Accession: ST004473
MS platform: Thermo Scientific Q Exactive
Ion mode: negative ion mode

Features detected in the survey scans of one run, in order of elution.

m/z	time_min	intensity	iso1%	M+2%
858.513	17.41	4.0e5	-	-
833.983	17.41	4.0e5	-	-
967.968	17.41	3.9e5	-	-
142.076	17.41	3.6e5	-	-
911.495	17.41	2.8e5	-	-
180.931	17.41	2.7e5	-	-
223.145	17.42	7.4e5	-	-
305.223	17.42	6.9e5	-	-
616.997	17.42	6.6e5	-	-
472.037	17.42	4.9e5	-	-
845.964	17.42	3.5e5	-	-
636.018	17.42	3.4e5	-	-
940.013	17.42	3.2e5	-	-
200.972	17.42	2.9e5	-	-
709.979	17.42	1.6e6	10	-
603.974	17.42	5.6e5	-	-
769.022	17.42	5.5e5	-	-
624.484	17.42	5.3e5	64	-
721.959	17.42	4.1e5	-	-
554.991	17.42	3.6e5	-	-
878.961	17.42	3.5e5	-	-
509.967	17.42	2.7e5	-	-
575.495	17.43	1.5e6	-	-
832.983	17.43	1.1e6	-	-
944.007	17.43	7.3e5	-	-
635.992	17.43	6.6e5	53	-
803.963	17.43	6.2e5	57	-
386.737	17.43	4.5e5	-	-
494.995	17.43	4.1e5	-	-
673.028	17.43	4.0e5	-	-
914.986	17.43	7.9e5	-	-
823.010	17.43	4.0e5	-	-
630.960	17.43	3.3e5	-	-
886.467	17.43	3.0e5	-	-
180.038	17.43	2.8e5	-	-
141.074	17.44	7.5e5	-	-
141.146	17.44	7.3e5	-	-
305.230	17.44	6.4e5	-	-
635.963	17.44	5.5e5	60	-
143.108	17.44	3.9e5	-	-
851.025	17.44	3.3e5	-	-
744.013	17.44	3.2e5	-	-
628.978	17.44	2.9e5	-	-
657.498	17.44	1.6e6	-	-
665.484	17.44	6.1e5	-	-
869.990	17.44	4.8e5	-	-
893.952	17.44	3.1e5	-	-
751.482	17.45	7.2e5	-	-
429.024	17.45	5.6e5	-	-
444.985	17.45	4.0e5	-	-
605.016	17.45	3.9e5	-	-
633.536	17.45	3.3e5	-	-
78.959	17.45	1.0e6	-	-
100.010	17.45	4.5e5	-	-
183.014	17.45	2.8e5	-	-
791.982	17.46	1.4e6	-	-
915.487	17.46	5.9e5	-	-
767.982	17.46	3.8e5	-	-
604.476	17.46	2.7e5	-	-
222.894	17.46	9.6e5	-	-
756.542	17.46	5.3e5	-	-
852.951	17.46	4.9e5	-	-
818.011	17.46	3.0e5	-	-
955.987	17.47	5.0e5	-	-
783.996	17.47	3.0e5	-	-
562.972	17.48	4.7e5	-	-
919.981	17.48	3.8e5	-	-
386.782	17.48	1.5e6	-	-
223.147	17.48	8.8e5	-	-
468.703	17.48	7.9e5	-	-
131.083	17.48	7.0e5	-	-
833.485	17.48	6.1e5	-	-
602.977	17.48	5.6e5	-	-
563.514	17.48	4.5e5	-	-
879.545	17.48	4.0e5	-	-
923.473	17.48	3.6e5	-	-
956.488	17.48	3.1e5	-	-
529.985	17.48	2.7e5	-	-
750.980	17.49	1.4e6	-	-
910.992	17.49	6.0e5	-	-
717.017	17.49	5.5e5	-	-
682.025	17.49	3.8e5	-	-
652.963	17.49	3.8e5	-	-
736.007	17.49	3.4e5	-	-
550.618	17.49	3.3e5	-	-
622.000	17.49	2.7e5	-	-
561.975	17.49	4.1e5	-	-
87.009	17.49	3.7e5	-	-
262.877	17.49	3.2e5	-	-
985.509	17.49	3.0e5	-	-
469.360	17.50	5.4e5	-	-
695.006	17.50	2.8e5	-	-
364.978	17.50	2.4e5	-	-
986.011	17.50	7.0e5	-	-
644.975	17.50	6.7e5	41	-
881.972	17.50	4.9e5	60	-
534.995	17.50	4.8e5	-	-
823.011	17.50	3.3e5	-	-
522.012	17.50	3.2e5	-	-
247.985	17.50	3.1e5	-	-
265.017	17.51	6.3e5	-	-
795.975	17.51	3.7e5	-	-
873.985	17.51	9.7e5	-	-
469.349	17.51	7.2e5	-	-
551.443	17.51	4.4e5	-	-
537.017	17.51	4.1e5	-	-
181.087	17.51	2.7e5	-	-
140.798	17.52	6.2e5	-	-
735.507	17.52	5.8e5	-	-
156.001	17.52	3.8e5	-	-
804.463	17.52	3.3e5	-	-
106.041	17.52	1.5e6	-	-
387.266	17.52	1.5e6	-	-
82.003	17.52	1.0e6	-	-
128.005	17.52	4.0e5	-	-
217.003	17.52	2.7e5	-	-
643.978	17.53	4.5e5	-	-
810.025	17.53	4.3e5	-	-
767.983	17.53	3.5e5	-	-
877.975	17.53	3.2e5	-	-
576.999	17.53	4.7e5	-	-
723.025	17.53	4.4e5	-	-
553.961	17.53	4.1e5	-	-
763.463	17.53	3.1e5	-	-
717.966	17.54	8.9e5	-	-
624.484	17.54	8.2e5	-	-
677.466	17.54	4.0e5	-	-
364.978	17.54	2.5e5	-	-
210.000	17.54	3.8e5	-	-
282.976	17.54	3.7e5	-	-
860.937	17.54	3.0e5	-	-
728.022	17.55	7.4e5	-	-
554.490	17.55	4.5e5	-	-
142.321	17.55	3.8e5	-	-
511.026	17.55	3.4e5	-	-
263.148	17.55	2.9e5	-	-
963.974	17.55	2.8e5	-	-
669.479	17.55	6.5e5	-	-
741.006	17.55	6.0e5	-	-
653.504	17.55	5.6e5	-	-
769.022	17.55	5.1e5	-	-
756.981	17.55	2.9e5	-	-
469.416	17.55	2.5e5	-	-
833.485	17.56	5.3e5	-	-
811.949	17.56	3.9e5	-	-
139.725	17.56	3.3e5	-	-
283.961	17.56	3.3e5	-	-
118.970	17.56	9.6e5	-	-
603.973	17.56	5.5e5	-	-
685.977	17.57	6.5e5	-	-
73.029	17.57	5.4e5	-	-
488.984	17.57	3.2e5	-	-
598.955	17.57	4.1e5	-	-
800.470	17.57	4.0e5	-	-
862.506	17.58	6.1e5	-	-
592.029	17.58	5.6e5	19	-
631.968	17.58	5.4e5	-	-
554.040	17.58	4.1e5	-	-
576.974	17.58	3.7e5	-	-
928.034	17.58	3.7e5	-	-
768.522	17.58	1.4e6	-	-
587.475	17.58	5.4e5	-	-
922.972	17.58	4.4e5	-	-
561.975	17.58	3.8e5	-	-
521.970	17.58	3.6e5	-	-
570.987	17.58	3.5e5	-	-
223.147	17.59	1.0e6	-	-
305.225	17.59	8.7e5	-	-
846.029	17.59	6.2e5	-	-
616.997	17.59	5.5e5	-	-
795.975	17.59	4.7e5	-	-
904.982	17.59	3.8e5	-	-
633.536	17.59	3.6e5	-	-
101.061	17.59	3.3e5	-	-
758.968	17.59	8.5e5	-	-
390.034	17.59	6.8e5	-	-
659.002	17.59	6.4e5	-	-
595.492	17.59	3.9e5	-	-
652.961	17.59	3.5e5	-	-
390.000	17.59	3.0e5	-	-
833.982	17.59	2.6e5	-	-
869.991	17.60	1.0e6	-	-
676.965	17.60	8.6e5	-	-
706.487	17.60	8.1e5	-	-
805.028	17.60	6.5e5	-	-
635.964	17.60	5.9e5	-	-
788.990	17.60	4.6e5	-	-
781.003	17.60	4.1e5	-	-
766.954	17.60	4.0e5	-	-
845.465	17.60	3.5e5	-	-
142.326	17.60	2.5e5	-	-
822.005	17.60	1.6e6	-	-
304.822	17.60	8.9e5	-	-
687.021	17.60	5.6e5	-	-
911.495	17.60	4.2e5	-	-
217.003	17.60	2.8e5	-	-
890.983	17.60	2.7e5	-	-
387.321	17.61	4.5e5	-	-
513.488	17.61	4.1e5	-	-
878.961	17.61	3.5e5	-	-
